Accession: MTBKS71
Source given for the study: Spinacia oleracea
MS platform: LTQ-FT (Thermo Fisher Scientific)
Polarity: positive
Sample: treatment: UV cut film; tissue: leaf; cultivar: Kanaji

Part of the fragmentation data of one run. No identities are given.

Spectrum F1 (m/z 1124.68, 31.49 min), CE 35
BEGIN PEAKS
- 994.52 [4]
- 995.48 [7]
- 1038.56 [6]
- 1065.55 [43]
- 1066.54 [100]
- 1067.57 [6]
- 1105.70 [11]
- 1106.67 [23]
END PEAKS

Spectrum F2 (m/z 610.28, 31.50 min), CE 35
BEGIN PEAKS
- 195.08 [18]
- 236.12 [9]
- 365.15 [12]
- 368.16 [9]
- 397.20 [100]
- 398.18 [21]
- 436.14 [11]
- 448.21 [94]
- 449.26 [20]
- 577.19 [23]
END PEAKS

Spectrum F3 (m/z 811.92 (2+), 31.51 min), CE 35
BEGIN PEAKS
- 666.24 [21]
- 680.18 [71]
- 680.93 [36]
- 722.79 [18]
- 736.71 [100]
- 737.46 [61]
- 788.51 [21]
- 1165.49 [28]
- 1166.50 [13]
- 1222.52 [14]
END PEAKS

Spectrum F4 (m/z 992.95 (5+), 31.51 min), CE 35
BEGIN PEAKS
- 700.59 [33]
- 764.42 [35]
- 820.98 [32]
- 944.60 [28]
- 1048.67 [47]
- 1064.62 [27]
- 1104.74 [100]
- 1107.07 [53]
- 1273.91 [43]
- 1376.24 [41]
END PEAKS

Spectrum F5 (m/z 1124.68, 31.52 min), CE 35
BEGIN PEAKS
- 864.55 [4]
- 994.52 [4]
- 995.52 [9]
- 1038.61 [6]
- 1065.53 [49]
- 1066.55 [100]
- 1067.67 [7]
- 1105.58 [11]
- 1106.59 [26]
END PEAKS

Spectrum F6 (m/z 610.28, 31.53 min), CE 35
BEGIN PEAKS
- 195.08 [18]
- 236.21 [10]
- 365.21 [12]
- 368.26 [11]
- 397.23 [100]
- 398.27 [24]
- 436.07 [15]
- 448.16 [96]
- 449.23 [23]
- 577.28 [24]
END PEAKS

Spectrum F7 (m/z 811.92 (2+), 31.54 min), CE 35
BEGIN PEAKS
- 666.25 [22]
- 680.28 [65]
- 680.99 [31]
- 722.76 [12]
- 736.41 [20]
- 737.10 [100]
- 737.94 [11]
- 788.59 [22]
- 1165.46 [23]
- 1166.45 [12]
END PEAKS

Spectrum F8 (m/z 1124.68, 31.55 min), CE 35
BEGIN PEAKS
- 994.51 [6]
- 995.50 [8]
- 1037.47 [4]
- 1038.64 [6]
- 1065.50 [71]
- 1066.56 [100]
- 1067.56 [5]
- 1105.57 [15]
- 1106.57 [26]
END PEAKS

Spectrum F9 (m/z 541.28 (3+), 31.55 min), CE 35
BEGIN PEAKS
- 491.38 [11]
- 498.08 [5]
- 509.86 [8]
- 680.24 [6]
- 736.61 [100]
- 737.36 [9]
END PEAKS

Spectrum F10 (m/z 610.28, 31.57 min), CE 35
BEGIN PEAKS
- 195.13 [17]
- 236.17 [9]
- 365.22 [16]
- 368.17 [11]
- 397.24 [100]
- 398.24 [23]
- 436.08 [13]
- 448.18 [97]
- 449.21 [21]
- 577.25 [24]
END PEAKS

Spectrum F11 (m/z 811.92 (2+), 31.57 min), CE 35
BEGIN PEAKS
- 666.22 [22]
- 667.01 [10]
- 680.19 [55]
- 680.95 [30]
- 723.04 [20]
- 736.48 [20]
- 737.14 [100]
- 788.34 [10]
- 789.02 [10]
- 1165.48 [19]
END PEAKS

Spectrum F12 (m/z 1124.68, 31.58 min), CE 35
BEGIN PEAKS
- 995.61 [8]
- 1038.64 [7]
- 1065.57 [32]
- 1066.55 [100]
- 1067.64 [6]
- 1105.67 [9]
- 1106.59 [25]
END PEAKS

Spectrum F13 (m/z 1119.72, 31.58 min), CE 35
BEGIN PEAKS
- 616.41 [23]
- 834.24 [100]
- 924.91 [25]
- 989.59 [23]
- 1068.75 [17]
- 1101.80 [37]
END PEAKS

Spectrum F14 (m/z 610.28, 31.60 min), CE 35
BEGIN PEAKS
- 195.09 [18]
- 365.20 [15]
- 368.14 [12]
- 397.24 [95]
- 398.30 [22]
- 436.19 [12]
- 448.19 [100]
- 449.21 [23]
- 577.20 [22]
- 578.27 [9]
END PEAKS

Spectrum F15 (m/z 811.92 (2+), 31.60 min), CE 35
BEGIN PEAKS
- 666.19 [24]
- 667.03 [14]
- 680.20 [81]
- 680.97 [42]
- 722.70 [20]
- 736.69 [100]
- 737.45 [65]
- 788.52 [29]
- 1165.48 [31]
- 1222.51 [15]
END PEAKS

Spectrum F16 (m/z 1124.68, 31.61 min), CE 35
BEGIN PEAKS
- 994.57 [5]
- 995.59 [8]
- 1038.63 [6]
- 1065.57 [49]
- 1066.57 [100]
- 1067.54 [5]
- 1096.65 [5]
- 1105.57 [10]
- 1106.56 [28]
END PEAKS

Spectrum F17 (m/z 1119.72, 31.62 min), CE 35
BEGIN PEAKS
- 509.17 [29]
- 611.24 [64]
- 623.30 [35]
- 629.27 [47]
- 698.09 [45]
- 776.88 [42]
- 875.34 [32]
- 914.89 [54]
- 947.65 [100]
- 956.50 [33]
END PEAKS

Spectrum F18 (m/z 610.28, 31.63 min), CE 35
BEGIN PEAKS
- 195.10 [18]
- 236.15 [9]
- 365.21 [16]
- 368.17 [11]
- 397.17 [90]
- 398.20 [25]
- 436.15 [11]
- 448.19 [100]
- 449.19 [23]
- 577.21 [24]
END PEAKS

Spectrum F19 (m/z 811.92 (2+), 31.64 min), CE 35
BEGIN PEAKS
- 666.20 [21]
- 667.02 [13]
- 680.24 [72]
- 681.00 [28]
- 722.78 [18]
- 736.69 [100]
- 737.46 [60]
- 788.46 [22]
- 793.60 [12]
- 1165.48 [24]
END PEAKS

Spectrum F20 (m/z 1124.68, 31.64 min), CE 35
BEGIN PEAKS
- 994.50 [8]
- 995.52 [9]
- 1037.58 [5]
- 1038.57 [6]
- 1065.54 [82]
- 1066.53 [100]
- 1067.57 [6]
- 1105.57 [17]
- 1106.59 [26]
END PEAKS

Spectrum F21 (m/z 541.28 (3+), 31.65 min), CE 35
BEGIN PEAKS
- 491.56 [17]
- 497.88 [4]
- 509.82 [6]
- 680.55 [5]
- 736.68 [100]
- 737.42 [7]
END PEAKS

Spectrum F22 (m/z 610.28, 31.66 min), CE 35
BEGIN PEAKS
- 195.15 [18]
- 236.19 [9]
- 365.22 [14]
- 368.15 [10]
- 397.25 [98]
- 398.21 [23]
- 436.15 [12]
- 448.20 [100]
- 449.19 [22]
- 577.26 [25]
END PEAKS

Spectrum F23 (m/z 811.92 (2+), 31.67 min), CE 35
BEGIN PEAKS
- 666.19 [23]
- 666.96 [13]
- 680.17 [63]
- 680.98 [35]
- 723.10 [28]
- 736.75 [100]
- 737.45 [63]
- 788.51 [21]
- 1165.46 [23]
- 1166.50 [13]
END PEAKS

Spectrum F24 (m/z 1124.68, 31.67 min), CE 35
BEGIN PEAKS
- 994.54 [7]
- 995.55 [7]
- 1037.60 [4]
- 1038.60 [6]
- 1065.54 [70]
- 1066.57 [100]
- 1067.54 [5]
- 1105.59 [15]
- 1106.58 [26]
END PEAKS

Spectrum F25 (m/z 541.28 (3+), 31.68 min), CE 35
BEGIN PEAKS
- 491.54 [19]
- 509.97 [7]
- 680.11 [7]
- 736.71 [100]
- 737.46 [10]
END PEAKS

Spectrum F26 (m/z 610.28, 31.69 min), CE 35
BEGIN PEAKS
- 195.09 [16]
- 365.23 [13]
- 368.21 [10]
- 397.22 [90]
- 398.23 [27]
- 436.14 [11]
- 448.17 [100]
- 449.16 [23]
- 577.24 [23]
- 578.32 [9]
END PEAKS

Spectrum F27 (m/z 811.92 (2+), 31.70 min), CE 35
BEGIN PEAKS
- 666.23 [18]
- 680.20 [46]
- 680.92 [23]
- 723.18 [15]
- 736.96 [100]
- 788.33 [11]
- 793.61 [7]
- 1164.49 [8]
- 1165.45 [16]
- 1222.47 [8]
END PEAKS

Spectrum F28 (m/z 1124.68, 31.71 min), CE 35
BEGIN PEAKS
- 994.58 [6]
- 995.57 [8]
- 1038.59 [6]
- 1065.52 [55]
- 1066.55 [100]
- 1067.66 [6]
- 1105.58 [13]
- 1106.55 [25]
END PEAKS

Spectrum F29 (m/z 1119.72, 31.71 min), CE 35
BEGIN PEAKS
- 433.45 [26]
- 616.19 [100]
- 874.85 [62]
- 1021.92 [75]
- 1091.69 [60]
END PEAKS

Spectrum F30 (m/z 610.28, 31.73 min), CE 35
BEGIN PEAKS
- 195.07 [18]
- 365.22 [13]
- 368.23 [12]
- 397.16 [93]
- 398.23 [25]
- 436.17 [12]
- 448.17 [100]
- 449.29 [23]
- 577.23 [21]
- 578.31 [9]
END PEAKS

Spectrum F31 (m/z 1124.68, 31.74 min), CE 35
BEGIN PEAKS
- 994.58 [8]
- 995.56 [7]
- 1037.60 [5]
- 1038.56 [6]
- 1065.56 [79]
- 1066.59 [100]
- 1067.69 [5]
- 1096.62 [4]
- 1105.57 [18]
- 1106.58 [27]
END PEAKS

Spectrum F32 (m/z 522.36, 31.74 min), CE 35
BEGIN PEAKS
- 184.14 [39]
- 346.12 [5]
- 504.31 [100]
END PEAKS

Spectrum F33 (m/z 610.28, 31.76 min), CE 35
BEGIN PEAKS
- 195.10 [20]
- 365.25 [13]
- 368.28 [10]
- 397.22 [100]
- 398.21 [24]
- 436.13 [11]
- 448.14 [91]
- 449.18 [23]
- 577.20 [19]
- 578.32 [9]
END PEAKS

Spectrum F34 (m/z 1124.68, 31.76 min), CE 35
BEGIN PEAKS
- 995.58 [9]
- 1038.61 [6]
- 1065.49 [27]
- 1066.56 [100]
- 1067.54 [7]
- 1105.56 [6]
- 1106.59 [28]
END PEAKS

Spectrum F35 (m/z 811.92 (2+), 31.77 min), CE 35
BEGIN PEAKS
- 666.28 [24]
- 667.03 [12]
- 680.42 [97]
- 723.04 [25]
- 736.81 [100]
- 737.50 [47]
- 788.51 [21]
- 1164.57 [12]
- 1165.51 [24]
- 1222.52 [14]
END PEAKS

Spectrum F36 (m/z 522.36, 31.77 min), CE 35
BEGIN PEAKS
- 184.21 [38]
- 346.11 [4]
- 504.30 [100]
END PEAKS

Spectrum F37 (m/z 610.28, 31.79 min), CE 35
BEGIN PEAKS
- 195.07 [16]
- 236.14 [10]
- 365.24 [14]
- 368.19 [10]
- 397.23 [98]
- 398.24 [27]
- 436.10 [14]
- 448.15 [100]
- 449.20 [23]
- 577.25 [23]
END PEAKS

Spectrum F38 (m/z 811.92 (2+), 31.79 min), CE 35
BEGIN PEAKS
- 666.22 [16]
- 680.24 [50]
- 681.01 [20]
- 722.79 [13]
- 736.93 [100]
- 788.48 [17]
- 793.69 [8]
- 1165.48 [19]
- 1166.49 [8]
- 1222.47 [9]
END PEAKS

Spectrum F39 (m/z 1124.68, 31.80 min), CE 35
BEGIN PEAKS
- 994.57 [9]
- 995.55 [8]
- 1037.66 [4]
- 1038.57 [6]
- 1065.58 [85]
- 1066.59 [100]
- 1067.55 [5]
- 1105.60 [20]
- 1106.60 [26]
END PEAKS

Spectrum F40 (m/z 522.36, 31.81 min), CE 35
BEGIN PEAKS
- 184.11 [37]
- 346.05 [5]
- 504.36 [100]
END PEAKS

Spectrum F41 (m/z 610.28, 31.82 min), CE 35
BEGIN PEAKS
- 195.19 [18]
- 236.11 [9]
- 365.16 [14]
- 368.16 [11]
- 397.22 [100]
- 398.24 [24]
- 436.04 [13]
- 448.16 [93]
- 449.18 [22]
- 577.17 [21]
END PEAKS

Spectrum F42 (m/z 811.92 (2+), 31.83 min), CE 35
BEGIN PEAKS
- 666.19 [16]
- 666.97 [10]
- 680.41 [66]
- 722.83 [11]
- 723.54 [9]
- 736.97 [100]
- 737.96 [10]
- 788.53 [15]
- 1164.59 [9]
- 1165.53 [17]
END PEAKS

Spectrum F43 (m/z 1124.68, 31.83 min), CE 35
BEGIN PEAKS
- 994.57 [7]
- 995.53 [9]
- 1037.61 [5]
- 1038.58 [6]
- 1065.55 [82]
- 1066.56 [100]
- 1067.66 [5]
- 1105.61 [18]
- 1106.59 [28]
END PEAKS

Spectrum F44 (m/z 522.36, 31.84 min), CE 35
BEGIN PEAKS
- 184.07 [35]
- 346.12 [4]
- 504.29 [100]
END PEAKS

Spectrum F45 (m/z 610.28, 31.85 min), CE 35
BEGIN PEAKS
- 195.14 [18]
- 236.20 [8]
- 365.24 [15]
- 368.18 [13]
- 397.25 [100]
- 398.24 [23]
- 436.11 [13]
- 448.19 [97]
- 449.19 [19]
- 577.22 [23]
END PEAKS

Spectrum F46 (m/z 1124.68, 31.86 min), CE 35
BEGIN PEAKS
- 994.47 [6]
- 995.52 [9]
- 1037.56 [4]
- 1038.53 [7]
- 1065.52 [69]
- 1066.53 [100]
- 1067.53 [6]
- 1105.55 [15]
- 1106.56 [29]
END PEAKS

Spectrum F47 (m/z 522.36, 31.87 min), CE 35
BEGIN PEAKS
- 184.14 [34]
- 346.10 [5]
- 504.33 [100]
END PEAKS

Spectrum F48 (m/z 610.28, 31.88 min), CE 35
BEGIN PEAKS
- 195.19 [16]
- 236.20 [9]
- 365.20 [14]
- 368.16 [11]
- 397.21 [94]
- 398.20 [24]
- 436.11 [14]
- 448.21 [100]
- 449.22 [22]
- 577.20 [25]
END PEAKS

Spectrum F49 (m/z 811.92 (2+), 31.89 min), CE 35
BEGIN PEAKS
- 666.27 [28]
- 680.19 [83]
- 680.98 [50]
- 723.14 [26]
- 736.74 [100]
- 737.45 [84]
- 788.98 [19]
- 1165.50 [28]
- 1166.46 [16]
- 1222.57 [17]
END PEAKS

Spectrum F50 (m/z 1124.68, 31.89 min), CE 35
BEGIN PEAKS
- 994.48 [7]
- 995.50 [9]
- 1037.61 [5]
- 1038.61 [6]
- 1065.52 [80]
- 1066.53 [100]
- 1067.68 [6]
- 1105.56 [18]
- 1106.56 [28]
END PEAKS

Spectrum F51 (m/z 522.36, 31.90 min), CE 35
BEGIN PEAKS
- 184.19 [34]
- 504.36 [100]
END PEAKS

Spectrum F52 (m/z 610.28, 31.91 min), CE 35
BEGIN PEAKS
- 195.09 [20]
- 365.23 [15]
- 368.21 [12]
- 397.21 [98]
- 398.22 [26]
- 436.16 [15]
- 448.21 [100]
- 449.20 [22]
- 577.22 [23]
- 578.24 [9]
END PEAKS

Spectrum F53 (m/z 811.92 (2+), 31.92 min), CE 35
BEGIN PEAKS
- 666.34 [25]
- 680.21 [76]
- 681.03 [28]
- 722.80 [19]
- 736.78 [100]
- 737.49 [43]
- 788.29 [15]
- 1165.44 [26]
- 1166.54 [12]
- 1222.58 [14]
END PEAKS

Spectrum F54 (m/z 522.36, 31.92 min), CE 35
BEGIN PEAKS
- 184.18 [39]
- 346.17 [5]
- 504.28 [100]
END PEAKS

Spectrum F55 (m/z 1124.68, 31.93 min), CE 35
BEGIN PEAKS
- 995.54 [10]
- 1038.54 [6]
- 1065.76 [46]
- 1066.63 [100]
- 1067.55 [6]
- 1105.65 [8]
- 1106.62 [28]
END PEAKS

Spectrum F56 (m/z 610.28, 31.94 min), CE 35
BEGIN PEAKS
- 195.14 [18]
- 236.26 [11]
- 365.19 [14]
- 368.15 [11]
- 397.22 [97]
- 398.22 [27]
- 436.19 [12]
- 448.24 [100]
- 449.19 [24]
- 577.23 [21]
END PEAKS

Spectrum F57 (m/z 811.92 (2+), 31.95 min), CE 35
BEGIN PEAKS
- 666.21 [16]
- 679.88 [14]
- 680.53 [51]
- 722.94 [16]
- 736.92 [100]
- 737.91 [12]
- 788.29 [11]
- 793.62 [8]
- 1165.44 [19]
- 1222.43 [10]
END PEAKS

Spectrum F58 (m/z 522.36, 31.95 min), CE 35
BEGIN PEAKS
- 184.08 [39]
- 346.10 [4]
- 504.32 [100]
END PEAKS

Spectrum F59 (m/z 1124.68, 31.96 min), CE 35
BEGIN PEAKS
- 994.55 [6]
- 995.61 [8]
- 1038.58 [6]
- 1065.53 [55]
- 1066.54 [100]
- 1067.55 [8]
- 1096.53 [4]
- 1105.55 [13]
- 1106.60 [28]
END PEAKS

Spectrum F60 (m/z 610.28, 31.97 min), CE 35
BEGIN PEAKS
- 195.08 [18]
- 236.17 [9]
- 365.20 [14]
- 368.16 [13]
- 397.22 [100]
- 398.22 [26]
- 436.09 [13]
- 448.18 [100]
- 449.18 [22]
- 577.28 [24]
END PEAKS
